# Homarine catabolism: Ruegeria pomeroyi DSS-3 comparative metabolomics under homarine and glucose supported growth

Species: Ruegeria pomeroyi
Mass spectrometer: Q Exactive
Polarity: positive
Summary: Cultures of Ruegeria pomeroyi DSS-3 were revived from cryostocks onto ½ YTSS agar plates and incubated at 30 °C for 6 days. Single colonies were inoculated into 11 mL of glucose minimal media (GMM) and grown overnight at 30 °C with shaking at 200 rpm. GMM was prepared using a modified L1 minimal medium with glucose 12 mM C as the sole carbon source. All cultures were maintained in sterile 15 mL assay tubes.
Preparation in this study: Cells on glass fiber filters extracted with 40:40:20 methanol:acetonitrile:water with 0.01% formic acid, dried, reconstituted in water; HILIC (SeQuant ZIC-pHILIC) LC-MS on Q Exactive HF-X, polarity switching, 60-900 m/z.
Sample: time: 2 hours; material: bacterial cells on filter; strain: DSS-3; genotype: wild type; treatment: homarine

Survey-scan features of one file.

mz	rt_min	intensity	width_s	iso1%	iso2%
239.018	14.29	1.8e4	13	-	-
211.005	14.31	2.0e4	5	-	-
151.131	14.31	1.9e4	30	-	-
223.005	14.32	1.7e4	24	-	-
256.227	14.34	1.9e4	30	-	-
123.081	14.36	3.0e4	34	-	-
97.085	14.36	2.5e4	5	-	-
767.971	14.36	1.8e4	9	-	-
195.123	14.41	2.0e4	59	-	-
248.077	14.41	2.0e4	9	-	-
700.869	14.42	3.6e4	6	-	-
815.862	14.42	2.3e4	5	-	-
167.107	14.42	2.0e4	62	-	-
215.081	14.44	1.5e5	8	-	-
585.875	14.44	2.8e4	9	-	-
176.962	14.44	2.7e4	17	-	-
601.852	14.44	1.9e4	8	-	-
716.845	14.44	1.8e4	6	-	-
132.102	14.44	1.7e4	48	-	-
470.882	14.46	6.7e4	9	25	30
487.920	14.46	2.7e4	5	-	-
475.837	14.46	2.6e4	10	-	-
486.858	14.46	2.5e4	11	-	-
240.906	14.46	1.8e4	10	-	-
602.914	14.46	1.7e4	5	-	-
462.147	14.46	1.6e4	16	-	-
396.914	14.47	6.5e4	10	16	29
257.933	14.47	6.0e4	11	-	-
372.926	14.47	2.5e4	8	-	-
84.045	14.47	2.4e4	20	-	-
412.891	14.47	2.4e4	8	-	-
149.060	14.47	1.8e4	27	-	-
155.107	14.47	1.7e4	61	-	-
322.947	14.49	7.4e4	18	18	31
401.869	14.49	4.3e4	8	-	-
278.862	14.49	3.9e4	15	-	-
281.920	14.49	2.3e4	18	-	-
417.845	14.49	2.0e4	11	-	-
262.888	14.51	1.0e5	16	-	-
338.924	14.51	4.0e4	17	-	-
